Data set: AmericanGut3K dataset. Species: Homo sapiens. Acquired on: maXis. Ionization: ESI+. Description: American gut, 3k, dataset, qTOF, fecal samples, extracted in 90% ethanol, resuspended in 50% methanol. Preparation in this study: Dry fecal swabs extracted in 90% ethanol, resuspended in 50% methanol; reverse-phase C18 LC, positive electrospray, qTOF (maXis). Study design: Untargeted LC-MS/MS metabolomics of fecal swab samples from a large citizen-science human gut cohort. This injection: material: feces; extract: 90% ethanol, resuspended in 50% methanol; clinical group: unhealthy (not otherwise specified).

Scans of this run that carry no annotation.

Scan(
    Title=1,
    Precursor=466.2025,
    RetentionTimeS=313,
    data={89.0593: 4, 145.1035: 4, 159.0988: 4, 175.1541: 4, 213.1776: 4, 222.1446: 4, 228.1035: 4, 276.0771: 5, 291.1061: 4, 307.1311: 6, 347.1150: 4, 347.1775: 6, 350.6774: 4, 362.1534: 7, 395.1401: 5, 395.3560: 4, 397.7858: 4, 406.1900: 7, 414.1538: 5, 429.7665: 4, 446.5083: 4, 466.2018: 100}
)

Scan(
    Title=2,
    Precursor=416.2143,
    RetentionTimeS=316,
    data={103.0502: 2, 107.0858: 3, 111.0399: 1, 119.0842: 100, 120.0621: 2, 120.0875: 12, 129.0542: 3, 135.0802: 15, 136.0835: 1, 141.1032: 1, 147.0620: 2, 152.0733: 1, 158.9707: 1, 161.1341: 1, 209.0594: 1, 231.1646: 1, 281.1368: 3, 377.2391: 1, 391.1435: 4, 409.1340: 1, 414.1610: 1, 416.2119: 4}
)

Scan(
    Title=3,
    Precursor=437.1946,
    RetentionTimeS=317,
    data={133.1045: 6, 135.1140: 6, 158.1164: 6, 200.0136: 5, 277.0028: 6, 283.2444: 5, 283.9203: 5, 317.0003: 5, 355.1229: 8, 373.0318: 6, 393.3446: 5, 407.0544: 5, 409.1413: 8, 412.1281: 9, 413.1855: 5, 414.1600: 13, 416.2000: 5, 432.1620: 7, 434.3057: 7, 435.2685: 6, 435.3266: 5, 437.1942: 100}
)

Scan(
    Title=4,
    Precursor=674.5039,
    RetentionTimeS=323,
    data={80.0524: 22, 89.0578: 54, 117.0889: 42, 124.0801: 63, 133.0833: 69, 146.0933: 32, 155.1027: 15, 175.1358: 34, 177.1129: 73, 188.1029: 24, 199.1260: 44, 221.1362: 39, 232.1238: 15, 237.1507: 17, 243.1467: 29, 254.1419: 26, 256.1655: 18, 320.1952: 16, 330.0331: 15, 357.1463: 19, 377.2426: 14, 674.5091: 100}
)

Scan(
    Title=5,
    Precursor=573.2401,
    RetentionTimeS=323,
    data={89.0597: 38, 124.0817: 22, 133.0837: 24, 155.0986: 11, 166.0911: 10, 177.1135: 22, 199.0911: 10, 221.1381: 13, 250.1030: 17, 276.1508: 11, 280.1514: 13, 290.1329: 17, 291.1364: 13, 292.1418: 14, 320.1459: 16, 420.1992: 15, 437.2198: 28, 438.2065: 25, 463.2066: 24, 464.1951: 20, 571.2355: 12, 573.2388: 100}
)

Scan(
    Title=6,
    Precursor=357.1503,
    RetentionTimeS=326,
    data={101.0934: 5, 121.1028: 6, 130.9771: 6, 133.0269: 5, 143.9857: 5, 147.0472: 5, 154.0157: 7, 175.1300: 7, 177.2155: 7, 183.1009: 5, 195.1349: 4, 215.0504: 5, 215.1808: 6, 230.1700: 7, 233.0442: 8, 319.2510: 4, 332.2052: 13, 333.1942: 4, 346.1044: 5, 357.1472: 100}
)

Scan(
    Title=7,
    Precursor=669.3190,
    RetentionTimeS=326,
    data={80.0552: 17, 89.0596: 68, 103.0409: 16, 117.0882: 28, 133.0828: 51, 144.0766: 28, 146.0923: 35, 155.0970: 18, 166.0908: 31, 168.1055: 15, 177.1103: 39, 188.1046: 16, 199.1277: 16, 210.1149: 22, 212.1322: 24, 221.1383: 16, 325.9822: 16, 344.9926: 21, 357.1479: 100, 358.1463: 21, 667.3251: 25, 669.3158: 17}
)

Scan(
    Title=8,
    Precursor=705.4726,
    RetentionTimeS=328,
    data={121.0981: 9, 133.0841: 8, 133.0976: 8, 146.0937: 8, 163.1452: 6, 168.1136: 8, 177.1109: 10, 199.1277: 6, 221.1559: 9, 295.6959: 8, 335.1852: 7, 339.2678: 8, 355.2658: 17, 356.1306: 6, 356.2535: 9, 357.2791: 100, 358.2782: 16, 371.1659: 8, 373.2758: 19, 515.5547: 9, 649.9926: 7, 701.3932: 6}
)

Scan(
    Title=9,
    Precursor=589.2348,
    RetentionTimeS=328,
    data={89.0574: 16, 102.0677: 10, 124.0780: 14, 133.0845: 21, 134.0904: 5, 141.0535: 5, 146.0967: 9, 155.0978: 9, 177.1109: 19, 185.0725: 9, 188.1051: 7, 210.1157: 8, 214.0844: 11, 229.0988: 6, 234.1560: 6, 265.1662: 7, 296.1418: 9, 322.1245: 6, 323.1318: 6, 441.2688: 6, 571.2338: 8, 589.2345: 100}
)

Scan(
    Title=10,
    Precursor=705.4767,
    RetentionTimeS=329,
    data={89.0598: 14, 107.0818: 7, 117.0932: 6, 133.0846: 19, 147.1139: 8, 175.1427: 7, 177.1113: 8, 215.1803: 9, 221.1492: 6, 225.1632: 7, 285.1876: 7, 319.2409: 10, 337.2522: 18, 338.2562: 6, 355.2639: 100, 356.2647: 15, 357.2773: 50, 358.2800: 15, 373.2740: 63, 374.2731: 7, 375.2917: 8, 413.2773: 6}
)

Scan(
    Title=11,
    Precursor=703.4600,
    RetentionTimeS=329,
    data={80.0545: 8, 113.0576: 6, 115.0714: 6, 133.0860: 13, 135.1132: 7, 144.0753: 9, 155.0982: 8, 177.1158: 9, 191.1447: 6, 213.1652: 12, 225.1590: 9, 319.2323: 9, 337.2531: 24, 338.2497: 7, 355.2630: 77, 356.2670: 35, 357.2733: 15, 371.1689: 8, 373.2716: 100, 374.2786: 20, 405.1648: 8, 645.3083: 7}
)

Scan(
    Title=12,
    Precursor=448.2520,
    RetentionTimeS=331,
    data={95.0870: 7, 119.0842: 13, 123.0208: 19, 132.0085: 22, 214.0642: 6, 223.9795: 7, 240.9837: 11, 270.0776: 6, 311.2592: 7, 313.1165: 6, 320.1074: 8, 360.1049: 12, 401.1679: 15, 402.2502: 9, 403.1192: 9, 419.1754: 24, 420.1801: 9, 426.1382: 10, 437.1913: 12, 442.1893: 7, 444.1472: 12, 448.2531: 100}
)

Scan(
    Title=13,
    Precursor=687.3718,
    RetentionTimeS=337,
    data={89.0585: 52, 133.0845: 78, 177.1083: 28, 221.1408: 19, 232.1255: 15, 243.1154: 38, 298.1638: 26, 309.1858: 19, 335.2047: 16, 353.2062: 15, 357.1544: 19, 358.1459: 18, 372.1678: 22, 393.2045: 18, 439.2682: 22, 478.2328: 18, 518.3005: 22, 523.2905: 15, 562.2938: 66, 563.2831: 27, 631.2032: 16, 687.3688: 100}
)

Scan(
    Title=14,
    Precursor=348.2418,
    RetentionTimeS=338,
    data={83.0841: 19, 93.0682: 6, 95.0845: 75, 96.0884: 13, 109.1055: 15, 122.0999: 7, 151.1467: 100, 152.1496: 7, 160.1259: 8, 165.1191: 7, 189.9272: 8, 191.1746: 14, 192.1608: 7, 193.1609: 6, 210.1927: 6, 211.1677: 32, 212.1320: 9, 226.0638: 8, 271.1890: 38, 293.2820: 7, 307.1265: 10, 331.2625: 7}
)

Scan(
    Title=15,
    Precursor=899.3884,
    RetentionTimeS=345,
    data={89.0575: 15, 157.1027: 12, 159.1122: 16, 177.1089: 12, 195.1204: 12, 221.1392: 11, 223.1460: 13, 277.1963: 16, 297.8149: 14, 331.2136: 13, 370.1720: 14, 375.7324: 16, 473.1080: 12, 539.2579: 14, 717.3368: 14, 779.3259: 12, 820.6182: 15, 837.3908: 25, 839.3863: 46, 884.4481: 12, 897.4103: 56, 899.3950: 100}
)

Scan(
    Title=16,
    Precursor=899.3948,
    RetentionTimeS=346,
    data={93.8935: 10, 121.1058: 8, 129.0738: 8, 133.0864: 11, 173.1838: 9, 177.1018: 10, 340.8826: 8, 371.1587: 8, 556.3336: 9, 656.3610: 8, 659.3145: 12, 733.4013: 8, 818.1951: 8, 837.3701: 8, 839.3517: 11, 839.3893: 12, 840.3671: 9, 841.3633: 9, 895.4448: 9, 897.4150: 35, 897.5851: 8, 899.3915: 100}
)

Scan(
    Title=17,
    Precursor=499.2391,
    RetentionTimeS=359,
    data={104.1045: 8, 184.0721: 29, 238.1026: 16, 239.1051: 5, 250.1015: 5, 264.0821: 4, 292.1606: 5, 306.1250: 8, 320.1443: 16, 338.1530: 31, 339.1585: 7, 346.1231: 8, 380.2028: 53, 381.2069: 18, 397.1740: 7, 406.1829: 35, 407.1797: 8, 485.3073: 7, 496.3361: 32, 497.2694: 13, 497.3382: 11, 499.2354: 100}
)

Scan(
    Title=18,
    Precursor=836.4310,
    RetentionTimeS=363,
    data={147.1191: 17, 159.1133: 34, 161.1027: 17, 165.0929: 27, 169.0986: 21, 177.1075: 20, 185.1332: 15, 191.1436: 15, 213.1631: 14, 239.1822: 20, 279.2077: 100, 280.2132: 15, 339.2351: 43, 399.2501: 17, 481.2601: 27, 541.2736: 15, 737.5105: 50, 738.4969: 15, 759.3852: 30, 760.3904: 17, 781.3647: 41, 836.4313: 23}
)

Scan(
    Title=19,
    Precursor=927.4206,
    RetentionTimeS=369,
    data={133.0880: 7, 181.1049: 5, 191.1344: 5, 301.1566: 6, 305.2289: 7, 331.2364: 5, 349.2329: 5, 365.2455: 7, 385.1736: 5, 568.2936: 7, 627.3240: 5, 807.3688: 11, 808.3846: 7, 867.4012: 32, 868.4123: 7, 923.5894: 6, 924.0365: 5, 924.0874: 6, 924.5953: 7, 925.4490: 27, 925.5723: 19, 927.4175: 100}
)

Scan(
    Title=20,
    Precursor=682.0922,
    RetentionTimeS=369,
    data={85.1002: 14, 89.0583: 83, 124.0809: 14, 133.0850: 97, 144.0750: 11, 147.0801: 12, 177.1101: 37, 188.1025: 12, 211.1178: 12, 221.1365: 33, 243.1506: 12, 247.2047: 20, 294.8266: 12, 377.2523: 11, 495.2653: 10, 674.4249: 11, 674.7558: 17, 675.1014: 12, 676.4083: 17, 680.0916: 26, 680.4361: 42, 682.0872: 100}
)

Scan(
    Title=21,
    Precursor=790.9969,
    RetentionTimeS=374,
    data={85.0994: 4, 87.0425: 6, 89.0585: 18, 133.0851: 33, 165.0901: 6, 175.0970: 7, 177.1115: 20, 199.1229: 5, 221.1370: 13, 243.1520: 7, 247.2056: 13, 265.1639: 7, 291.2307: 11, 309.1926: 6, 335.2575: 7, 451.2321: 5, 780.0025: 7, 780.5072: 7, 781.0055: 6, 788.5218: 47, 789.0242: 43, 790.9993: 100}
)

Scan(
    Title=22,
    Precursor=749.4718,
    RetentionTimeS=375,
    data={87.0433: 5, 89.0588: 23, 121.0629: 8, 124.0803: 4, 133.0847: 32, 144.0773: 6, 155.0983: 5, 165.0900: 4, 175.0967: 6, 177.1114: 15, 199.1262: 6, 221.1382: 14, 243.1529: 6, 247.2056: 11, 291.2324: 15, 407.2032: 5, 451.2278: 5, 495.2556: 5, 738.4526: 7, 738.9614: 7, 746.9721: 100, 747.4732: 80}
)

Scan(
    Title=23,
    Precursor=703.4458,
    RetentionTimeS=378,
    data={87.0424: 17, 89.0590: 46, 121.0642: 10, 131.0685: 9, 133.0841: 51, 165.0886: 8, 175.0963: 9, 177.1114: 32, 199.1268: 9, 221.1371: 18, 247.2043: 21, 265.1623: 9, 291.2308: 19, 407.2021: 7, 495.2543: 9, 691.9571: 15, 692.4542: 13, 694.4349: 18, 700.4685: 31, 700.9673: 37, 701.4703: 15, 703.4470: 100}
)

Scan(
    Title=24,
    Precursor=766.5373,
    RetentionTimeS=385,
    data={87.0427: 6, 89.0592: 21, 121.0643: 6, 127.1462: 3, 131.0699: 5, 133.0853: 20, 147.0799: 4, 163.1106: 4, 175.0949: 4, 177.1113: 13, 219.1222: 4, 247.2052: 10, 248.2021: 3, 261.2299: 3, 291.2312: 17, 335.2547: 4, 749.4941: 4, 750.5089: 5, 763.4489: 7, 763.5002: 5, 764.5211: 3, 766.5312: 100}
)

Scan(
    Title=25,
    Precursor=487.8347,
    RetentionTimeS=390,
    data={85.0986: 15, 89.0586: 100, 133.0851: 73, 155.0999: 16, 166.0893: 28, 177.1120: 99, 188.1021: 33, 210.1129: 37, 221.1347: 19, 232.1281: 21, 257.2449: 24, 265.1607: 15, 294.2079: 15, 333.1835: 14, 359.2087: 25, 395.2253: 38, 395.7280: 20, 476.8438: 19, 479.3220: 39, 479.8218: 42, 485.3409: 20, 487.8361: 17}
)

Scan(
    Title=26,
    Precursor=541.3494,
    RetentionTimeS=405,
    data={85.1024: 4, 87.0436: 5, 89.0581: 26, 102.0658: 4, 124.0771: 4, 133.0847: 25, 155.0953: 7, 168.1040: 4, 177.1113: 16, 188.1052: 4, 210.1198: 4, 221.1383: 5, 254.1425: 6, 289.1584: 4, 301.2124: 8, 333.1810: 6, 439.2585: 6, 530.3492: 11, 530.8530: 6, 538.8643: 9, 539.3727: 13, 541.3471: 100}
)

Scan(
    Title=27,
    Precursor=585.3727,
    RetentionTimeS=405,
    data={89.0603: 16, 133.0851: 33, 134.0868: 7, 146.0910: 7, 177.1136: 18, 221.1296: 11, 225.7910: 6, 232.1284: 7, 254.1430: 15, 285.2659: 11, 299.1382: 12, 345.2891: 8, 401.2660: 7, 462.2900: 7, 522.3104: 13, 574.8882: 11, 582.3340: 13, 582.9125: 14, 583.0959: 6, 583.3348: 20, 583.4026: 11, 585.3745: 100}
)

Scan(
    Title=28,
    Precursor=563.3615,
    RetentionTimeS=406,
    data={87.0481: 5, 89.0594: 20, 133.0859: 17, 134.9224: 5, 139.1460: 4, 177.1116: 9, 188.1114: 8, 221.1345: 5, 232.1338: 4, 248.2147: 4, 254.1398: 5, 367.2579: 4, 424.3156: 7, 461.2639: 5, 461.7648: 4, 552.3686: 15, 552.8719: 11, 560.8391: 4, 560.8855: 12, 561.3454: 7, 561.3867: 16, 563.3609: 100}
)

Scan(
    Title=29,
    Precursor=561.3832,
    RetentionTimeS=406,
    data={85.1032: 41, 89.0585: 100, 117.0900: 66, 133.0871: 80, 135.1135: 28, 146.0932: 32, 147.1141: 30, 177.1108: 56, 188.1060: 85, 199.1271: 47, 221.1428: 48, 222.1419: 29, 232.1202: 32, 254.1465: 52, 276.1509: 39, 323.2291: 44, 333.1859: 36, 379.2964: 50, 550.3911: 33, 552.3721: 48, 558.3315: 38, 561.3750: 58}
)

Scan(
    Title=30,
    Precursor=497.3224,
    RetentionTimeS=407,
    data={85.0997: 7, 89.0585: 29, 124.0795: 6, 133.0832: 9, 144.0750: 9, 155.0953: 8, 177.1129: 22, 183.2052: 4, 188.1020: 9, 210.1165: 13, 243.1517: 6, 254.1423: 8, 298.1670: 4, 375.2496: 10, 395.2290: 7, 435.2733: 19, 436.2774: 4, 486.3299: 11, 486.8295: 8, 494.8516: 5, 495.2908: 54, 497.3218: 100}
)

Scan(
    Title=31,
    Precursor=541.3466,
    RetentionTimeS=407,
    data={89.0586: 17, 124.0830: 9, 133.0850: 19, 144.0751: 9, 155.1029: 7, 175.0954: 4, 177.1080: 7, 254.1383: 5, 289.1652: 5, 323.2315: 7, 333.2020: 6, 345.7449: 4, 371.2294: 4, 393.1942: 4, 439.7625: 6, 530.3565: 8, 530.8583: 8, 531.8573: 4, 538.8290: 4, 538.8721: 4, 539.3677: 5, 541.3476: 100}
)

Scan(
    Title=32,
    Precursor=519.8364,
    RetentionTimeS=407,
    data={85.1009: 10, 89.0572: 23, 117.0889: 5, 133.0839: 27, 155.0990: 6, 166.0894: 12, 177.1115: 13, 186.1230: 6, 188.1026: 9, 210.1200: 8, 221.1383: 5, 279.1961: 5, 301.2136: 10, 414.2835: 5, 417.2370: 12, 417.7383: 9, 508.3415: 11, 508.8503: 5, 509.3448: 5, 516.8581: 11, 517.3679: 16, 519.8365: 100}
)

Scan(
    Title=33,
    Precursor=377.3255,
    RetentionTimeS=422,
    data={85.0998: 31, 89.0584: 50, 91.0547: 7, 92.0581: 7, 97.1026: 12, 99.1149: 23, 113.1333: 11, 123.0418: 7, 125.1352: 10, 133.0828: 41, 151.0967: 8, 155.0057: 10, 177.1089: 18, 195.1197: 65, 196.1213: 13, 221.9927: 8, 227.2113: 9, 242.1762: 8, 255.2299: 13, 271.2637: 16, 289.2693: 9, 377.3221: 100}
)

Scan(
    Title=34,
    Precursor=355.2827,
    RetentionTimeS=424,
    data={77.0063: 3, 100.0630: 2, 105.0682: 1, 121.0987: 2, 128.0726: 2, 131.0865: 9, 141.1096: 3, 147.0834: 4, 181.0878: 2, 233.1982: 2, 247.1664: 2, 306.8357: 2, 311.1331: 2, 313.2612: 2, 313.2845: 4, 314.2971: 2, 331.2618: 2, 331.3006: 11, 332.2993: 4, 340.3586: 2, 349.3100: 2, 355.2811: 100}
)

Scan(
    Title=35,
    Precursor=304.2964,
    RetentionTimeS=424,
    data={80.0497: 8, 86.1059: 5, 91.0536: 13, 125.0356: 4, 181.1212: 4, 212.2361: 8, 284.3015: 4, 287.1295: 5, 304.2991: 100}
)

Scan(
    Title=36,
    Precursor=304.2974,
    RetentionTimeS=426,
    data={80.0495: 12, 107.0667: 3, 137.0781: 4, 207.0826: 3, 213.2481: 5, 214.2472: 8, 221.1110: 4, 221.1647: 5, 244.1536: 3, 281.9099: 4, 285.1305: 4, 302.2844: 4, 304.2997: 100}
)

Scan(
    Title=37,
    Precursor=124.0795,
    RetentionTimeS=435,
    data={107.0588: 81, 115.9606: 100}
)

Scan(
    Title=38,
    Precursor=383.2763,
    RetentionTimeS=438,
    data={120.0642: 14, 145.0595: 6, 145.1032: 5, 165.0704: 3, 189.1338: 3, 262.2463: 4, 299.2330: 3, 365.2771: 5, 365.3615: 7, 366.3320: 5, 381.2573: 3, 381.3385: 5, 383.2801: 100}
)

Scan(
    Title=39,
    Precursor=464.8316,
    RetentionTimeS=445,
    data={89.0582: 100, 99.1165: 17, 102.0691: 11, 117.0860: 12, 127.1461: 16, 133.0850: 30, 166.0873: 24, 177.1096: 48, 188.1055: 28, 188.1320: 12, 195.0662: 11, 210.1166: 15, 232.1297: 22, 254.1458: 11, 289.1560: 11, 351.2006: 74, 351.7010: 19, 361.3454: 12, 377.2155: 14, 421.2310: 13, 456.3121: 28, 457.3298: 15}
)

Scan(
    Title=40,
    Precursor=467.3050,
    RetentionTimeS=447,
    data={82.0694: 43, 117.0904: 41, 119.0854: 51, 133.0825: 72, 165.0927: 100, 175.1503: 62, 188.1077: 69, 210.1158: 90, 213.1626: 41, 216.9663: 61, 229.0425: 46, 249.1319: 54, 281.0063: 82, 283.2707: 62, 351.2117: 46, 393.7549: 52, 421.3498: 52, 428.3725: 46, 429.3561: 44, 456.3275: 64, 464.2877: 48, 464.7778: 46}
)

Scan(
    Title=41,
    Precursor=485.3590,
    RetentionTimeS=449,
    data={81.0649: 61, 85.0257: 82, 86.0243: 67, 117.0932: 58, 133.0815: 61, 138.1106: 67, 142.1664: 61, 166.0865: 100, 200.1032: 79, 223.1759: 76, 225.2494: 70, 227.1707: 85, 276.1517: 70, 291.2662: 55, 319.0792: 58, 324.1479: 61, 331.3167: 70, 433.3179: 61, 449.2943: 67, 469.4433: 58, 482.1581: 58, 482.2822: 67}
)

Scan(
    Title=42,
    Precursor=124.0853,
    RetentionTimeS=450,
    data={81.0707: 4, 83.0583: 8, 124.0857: 100}
)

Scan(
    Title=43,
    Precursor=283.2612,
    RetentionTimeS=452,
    data={89.0571: 5, 95.0834: 5, 101.0575: 4, 107.0663: 4, 153.1282: 3, 174.1034: 6, 230.1243: 5, 242.2477: 6, 260.8841: 4, 264.1229: 8, 281.2460: 4, 283.2598: 100}
)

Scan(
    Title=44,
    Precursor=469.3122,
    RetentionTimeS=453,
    data={84.0791: 3, 95.0879: 3, 123.1126: 2, 126.0189: 2, 145.0398: 2, 179.1504: 2, 187.0543: 3, 196.1162: 2, 207.2062: 1, 223.1639: 1, 231.0911: 1, 237.2200: 2, 251.2508: 2, 299.2554: 1, 350.3447: 1, 412.3218: 2, 449.3102: 1, 466.3182: 3, 466.3691: 2, 466.5347: 3, 467.4000: 1, 469.3142: 100}
)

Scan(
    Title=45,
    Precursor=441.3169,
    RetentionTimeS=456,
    data={89.0601: 3, 126.0557: 3, 177.1609: 2, 201.1627: 2, 229.1333: 2, 234.0516: 2, 294.3164: 2, 301.2817: 2, 324.3245: 6, 383.2406: 3, 383.3114: 2, 386.2348: 2, 420.2585: 2, 438.5018: 3, 438.7750: 3, 439.2621: 3, 439.3600: 3, 441.3192: 100}
)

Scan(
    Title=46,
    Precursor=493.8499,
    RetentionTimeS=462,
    data={85.0991: 47, 89.0602: 100, 98.9823: 78, 99.0810: 50, 127.0758: 41, 133.0858: 88, 146.0928: 41, 166.0886: 50, 177.1149: 48, 188.1036: 83, 232.1330: 56, 276.1655: 72, 341.7770: 56, 342.7141: 58, 355.2271: 45, 366.7747: 42, 375.3141: 75, 385.1866: 48, 456.3187: 45, 482.8625: 56, 485.3414: 78, 491.2752: 47}
)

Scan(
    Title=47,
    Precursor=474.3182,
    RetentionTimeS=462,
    data={89.0601: 13, 107.0837: 5, 124.0832: 5, 131.0892: 4, 133.0849: 12, 156.1510: 3, 163.1187: 4, 177.1126: 5, 188.0549: 3, 250.1032: 3, 287.1459: 4, 289.1513: 4, 292.1151: 4, 333.1650: 3, 349.2666: 6, 454.3707: 5, 470.3719: 6, 471.3636: 56, 472.2840: 3, 472.3374: 14, 472.3744: 23, 474.3165: 100}
)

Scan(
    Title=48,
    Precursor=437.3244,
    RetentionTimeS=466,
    data={80.0547: 9, 85.1029: 9, 98.9824: 100, 106.0466: 9, 109.0977: 7, 116.9915: 19, 124.0856: 8, 177.0816: 7, 193.9412: 7, 233.1502: 10, 234.7305: 6, 267.1748: 8, 272.9515: 6, 351.3107: 6, 357.2264: 8, 357.2860: 7, 415.3526: 8, 418.1119: 9, 420.8477: 8, 421.2551: 6, 435.3080: 9, 437.3291: 98}
)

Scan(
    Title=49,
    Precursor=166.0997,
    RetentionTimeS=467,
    data={108.0829: 7, 124.0853: 70, 125.0669: 9, 127.0513: 6, 166.0972: 100}
)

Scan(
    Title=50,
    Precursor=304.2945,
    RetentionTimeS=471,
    data={80.0497: 7, 85.0994: 2, 151.0514: 2, 212.2399: 4, 257.1256: 2, 260.1594: 2, 304.2989: 100}
)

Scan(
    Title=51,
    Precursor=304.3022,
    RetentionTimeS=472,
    data={79.9317: 1, 80.0496: 4, 81.0487: 1, 91.0577: 2, 205.0876: 1, 212.2198: 1, 261.1375: 1, 302.2794: 1, 304.2989: 100}
)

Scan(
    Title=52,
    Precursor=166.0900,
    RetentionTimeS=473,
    data={84.0446: 13, 124.0854: 100}
)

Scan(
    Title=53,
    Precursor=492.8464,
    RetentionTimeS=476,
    data={81.0665: 15, 83.0814: 11, 89.0595: 19, 98.9849: 27, 119.0477: 10, 125.0003: 9, 133.0844: 52, 157.1185: 11, 166.0883: 12, 186.0965: 11, 221.1364: 10, 223.1742: 10, 267.2657: 12, 281.2324: 14, 311.2932: 100, 312.2947: 15, 313.1585: 12, 341.3569: 13, 454.7681: 17, 484.3292: 10, 484.4252: 15, 491.3415: 18}
)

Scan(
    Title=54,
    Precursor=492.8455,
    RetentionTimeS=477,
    data={87.0382: 19, 89.0582: 37, 107.0824: 10, 177.0954: 10, 177.1100: 22, 225.0656: 14, 283.2622: 15, 297.2817: 14, 309.1996: 12, 311.2933: 100, 312.3014: 14, 313.3061: 13, 317.3248: 17, 331.1780: 17, 377.2052: 12, 434.2549: 11, 435.3516: 14, 469.7509: 11, 473.4867: 17, 474.1771: 12, 484.3319: 15, 490.4213: 15}
)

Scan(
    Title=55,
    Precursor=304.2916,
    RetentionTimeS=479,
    data={80.0489: 100, 162.9069: 13, 180.1008: 16, 219.0482: 9, 263.2404: 9, 293.8315: 10, 302.3057: 14}
)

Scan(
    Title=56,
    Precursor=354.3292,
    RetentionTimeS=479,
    data={75.0229: 13, 85.0441: 9, 103.0566: 10, 107.0472: 8, 111.1089: 11, 113.0801: 9, 117.0705: 12, 123.0556: 11, 125.0780: 9, 145.1034: 11, 153.1708: 14, 167.1024: 10, 255.2171: 10, 270.1437: 12, 295.2820: 8, 311.3101: 9, 312.6713: 10, 313.2946: 35, 314.2864: 8, 331.3032: 100, 332.3034: 20, 334.3395: 11}
)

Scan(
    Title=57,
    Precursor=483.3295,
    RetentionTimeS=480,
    data={137.0052: 10, 156.0749: 6, 162.9017: 5, 171.0060: 5, 177.1092: 6, 190.1238: 5, 232.1250: 9, 253.2828: 8, 269.2896: 6, 310.3106: 5, 311.2887: 6, 357.2242: 5, 378.2259: 7, 469.3222: 7, 480.4377: 6, 481.2680: 28, 481.3599: 20, 483.3321: 100}
)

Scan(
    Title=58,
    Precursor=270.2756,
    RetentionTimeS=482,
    data={84.0762: 100, 85.0998: 80, 175.0839: 80, 217.1905: 93}
)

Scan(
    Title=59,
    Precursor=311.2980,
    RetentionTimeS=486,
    data={81.0681: 3, 97.0985: 2, 111.1175: 2, 223.9663: 2, 270.2766: 2, 276.3234: 2, 309.3112: 4, 309.7775: 2, 311.2949: 100}
)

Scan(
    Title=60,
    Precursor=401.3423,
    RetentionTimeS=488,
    data={147.1170: 9, 151.1435: 9, 161.0910: 7, 185.1367: 10, 195.0861: 8, 203.1725: 7, 216.1456: 7, 217.0839: 7, 217.1567: 11, 219.2178: 15, 259.1515: 6, 264.2739: 7, 285.2544: 10, 312.2862: 5, 335.0886: 11, 365.3131: 14, 383.3326: 10, 399.2610: 11, 399.3134: 5, 401.3437: 100}
)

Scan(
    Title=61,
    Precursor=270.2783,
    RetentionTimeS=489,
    data={83.0861: 3, 95.0844: 4, 151.1479: 2, 209.1023: 1, 252.2669: 6, 270.2761: 100}
)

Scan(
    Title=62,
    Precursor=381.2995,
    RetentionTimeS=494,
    data={156.0536: 1, 169.0587: 1, 169.0839: 1, 170.0801: 1, 171.0714: 1, 171.1706: 1, 173.0638: 1, 184.0726: 2, 197.0830: 11, 199.0992: 1, 211.0975: 1, 223.0976: 1, 237.0120: 1, 310.2090: 1, 323.2858: 1, 338.1873: 1, 362.3709: 1, 363.8127: 2, 378.6792: 1, 379.2886: 1, 379.3230: 1, 381.3009: 100}
)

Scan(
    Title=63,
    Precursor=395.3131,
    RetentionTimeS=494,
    data={83.0819: 7, 113.0860: 10, 127.0787: 10, 135.1158: 8, 212.2354: 5, 231.2035: 8, 247.1473: 6, 263.2001: 7, 305.1804: 5, 315.3081: 5, 360.2884: 6, 375.3691: 5, 393.1593: 5, 393.2097: 43, 395.3112: 100}
)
